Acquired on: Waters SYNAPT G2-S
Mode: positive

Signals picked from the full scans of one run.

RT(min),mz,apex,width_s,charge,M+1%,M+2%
6.84,301.180,5.3e3,29,-,-,-
6.84,495.219,5.1e3,34,-,-,-
6.84,165.092,4.8e3,21,-,-,-
6.84,195.138,4.8e3,21,-,-,-
6.84,487.230,4.3e3,33,-,-,-
6.84,593.328,4.0e3,25,-,-,-
6.84,393.224,4.0e3,70,-,-,-
6.93,340.248,3.1e4,17,1,20,-
6.93,414.299,1.5e4,25,1,27,-
6.93,415.193,1.3e4,17,-,-,-
6.93,535.286,9.4e3,17,-,-,-
6.93,432.310,6.7e3,17,-,-,-
6.93,455.224,5.6e3,24,1,22,-
6.93,257.227,5.2e3,17,-,-,-
6.93,311.146,4.8e3,37,-,-,-
6.93,541.297,3.8e3,21,-,-,-
6.98,328.248,1.1e5,13,1,17,-
6.98,553.294,4.1e4,17,-,-,-
6.98,251.128,3.3e4,20,-,-,-
6.98,441.209,2.8e4,17,1,20,-
6.98,369.152,1.5e4,29,-,-,-
6.98,485.235,1.1e4,25,-,-,-
6.98,511.250,5.5e3,38,-,-,-
7.07,255.211,1.9e4,17,1,19,-
7.07,489.245,9.6e3,17,-,-,-
7.07,409.148,8.4e3,12,-,-,-
7.07,393.152,6.6e3,17,-,-,-
7.07,273.221,6.3e3,17,-,-,-
7.07,163.149,3.8e3,17,-,-,-
7.12,342.264,2.9e4,15,1,22,-
7.12,533.271,1.2e4,20,-,-,-
7.12,325.162,9.0e3,24,-,-,-
7.12,300.159,7.7e3,20,-,-,-
7.12,299.237,7.5e3,34,-,-,-
7.12,631.343,5.6e3,17,-,-,-
7.12,487.250,4.6e3,17,-,-,-
7.21,448.305,1.7e5,12,-,-,-
7.21,470.287,7.4e4,24,1,26,-
7.21,513.267,3.1e4,20,-,-,-
7.21,443.225,1.4e4,15,-,-,-
7.21,430.295,1.3e4,25,-,-,-
7.21,437.214,1.2e4,24,1,22,-
7.21,555.310,1.1e4,24,1,37,-
7.21,279.232,8.0e3,20,-,-,-
7.21,512.266,7.1e3,20,-,-,-
7.21,377.229,4.3e3,49,-,-,-
7.21,437.252,3.8e3,24,-,-,-
7.27,446.290,2.2e4,33,-,-,-
7.27,468.271,1.1e4,20,1,32,-
7.27,285.185,4.3e3,29,-,-,-
7.27,491.260,3.9e3,20,1,26,-
7.40,288.290,4.7e4,17,-,-,-
7.40,412.285,1.5e4,12,-,-,-
7.40,465.208,4.7e3,12,-,-,-
7.40,319.190,3.9e3,28,-,-,-
7.46,416.316,3.1e4,17,1,27,-
7.46,515.282,1.1e4,25,-,-,-
7.46,180.102,4.1e3,17,-,-,-
7.54,493.276,6.5e3,17,1,30,-
7.54,414.300,4.6e3,12,-,-,-
7.54,449.250,4.4e3,13,1,26,-
7.68,228.269,4.1e3,20,-,-,-
7.74,517.276,8.9e3,25,-,-,-
7.74,301.253,3.8e3,28,-,-,-
7.87,435.199,5.9e3,15,-,-,-
8.01,337.235,3.9e3,16,1,26,-
8.07,337.105,2.7e4,12,-,-,-
8.07,307.188,4.5e3,16,-,-,-
8.15,359.240,3.0e4,12,1,20,-
8.26,332.331,2.2e4,15,-,-,-
8.26,257.227,4.9e3,15,-,-,-
8.26,139.989,4.2e3,149,1,11,43
8.47,289.154,4.9e3,25,-,-,-
8.61,365.136,3.2e4,12,1,18,-
8.67,654.382,1.5e4,20,-,-,-
8.67,659.371,7.0e3,20,-,-,-
8.67,667.405,6.4e3,15,-,-,-
8.67,623.044,6.2e3,12,-,-,-
8.67,638.388,4.6e3,15,-,-,-
8.73,580.671,5.0e4,15,-,-,-
8.73,566.329,4.8e4,15,-,-,-
8.73,595.680,2.9e4,15,-,-,-
8.73,335.125,2.0e4,15,-,-,-
8.73,536.644,1.9e4,12,3,87,-
8.73,610.356,1.7e4,12,-,-,-
8.73,600.671,1.5e4,15,-,-,-
8.73,351.099,1.2e4,20,-,-,-
8.73,615.346,7.6e3,12,-,-,-
8.73,591.319,4.4e3,15,-,-,-
8.81,683.405,7.4e4,17,-,-,-
8.81,661.393,5.1e4,17,-,-,-
8.81,713.406,2.6e4,17,-,-,-
8.81,669.379,2.0e4,20,-,-,-
8.81,749.445,1.5e4,17,-,-,-
8.81,639.881,1.4e4,13,-,-,-
8.81,728.435,1.1e4,20,-,-,-
8.81,507.628,1.1e4,17,-,-,-
8.81,521.968,9.1e3,12,3,75,-
8.81,647.366,6.9e3,13,-,-,-
8.81,771.960,6.3e3,25,-,-,-
8.87,573.341,4.2e4,17,1,23,-
8.87,617.367,3.1e4,17,-,-,-
8.87,603.341,1.4e4,17,-,-,-
8.87,596.354,9.8e3,17,-,-,-
8.87,529.315,8.5e3,17,-,-,-
8.95,815.511,4.1e4,22,-,-,-
8.95,507.803,3.9e3,17,-,-,-
9.01,727.459,8.1e4,17,-,-,-
9.01,639.407,4.7e4,17,1,34,-
9.01,771.485,3.4e4,13,1,42,-
9.01,766.529,8.2e3,13,-,-,-
9.01,595.382,6.9e3,17,-,-,-
9.09,463.303,1.3e4,15,-,-,-
9.09,507.328,1.2e4,15,-,-,-
9.09,551.355,6.1e3,12,-,-,-
9.34,341.267,6.1e4,17,1,19,-
9.34,297.240,5.7e4,17,1,17,-
9.34,385.292,5.4e4,17,-,-,-
9.34,429.319,4.1e4,17,-,-,-
9.34,473.345,1.2e4,17,-,-,-
9.34,357.240,4.1e3,17,-,-,-
9.56,311.256,6.8e4,15,1,16,-
9.56,355.282,2.1e4,15,1,19,-
9.56,256.264,8.8e3,12,-,-,-
9.56,327.230,4.4e3,15,-,-,-
9.62,337.235,8.1e3,12,-,-,-
9.62,487.361,6.8e3,17,-,-,-
9.62,443.333,4.2e3,17,-,-,-
9.76,144.103,4.0e3,138,1,14,-
9.82,325.271,1.0e4,25,1,20,-
9.82,170.097,6.9e3,242,-,-,-
9.90,550.628,2.5e4,17,-,-,-
9.95,369.297,1.6e4,17,1,23,-
9.95,413.324,6.8e3,17,1,26,-
9.95,457.349,3.9e3,17,-,-,-
10.37,229.141,5.0e3,245,-,-,-
10.62,413.266,3.1e4,15,1,25,-
10.62,429.239,2.1e4,15,-,-,-
10.62,393.297,6.3e3,12,1,24,-
10.89,338.342,1.1e4,25,-,-,-
11.09,441.297,4.1e3,28,1,28,9
11.69,173.079,7.0e3,245,-,-,-
11.83,217.105,6.0e3,245,-,-,-
11.97,610.183,1.6e4,16,1,57,42
12.10,684.202,5.4e3,16,-,-,-
12.10,685.202,3.9e3,16,-,-,-
12.76,124.088,1.1e4,238,-,-,-
13.23,158.965,7.8e3,28,-,-,-
13.23,103.956,4.1e3,144,-,-,-
13.32,230.141,4.4e3,20,-,-,-
13.43,101.951,5.4e3,12,-,-,-
13.43,133.930,4.1e3,12,-,-,-
13.51,131.930,5.9e3,13,-,-,-
13.65,141.959,4.6e3,44,-,-,-
13.70,113.964,2.1e4,41,1,3,-
13.84,137.988,1.4e4,47,1,8,-
13.84,126.972,4.8e3,47,1,7,9
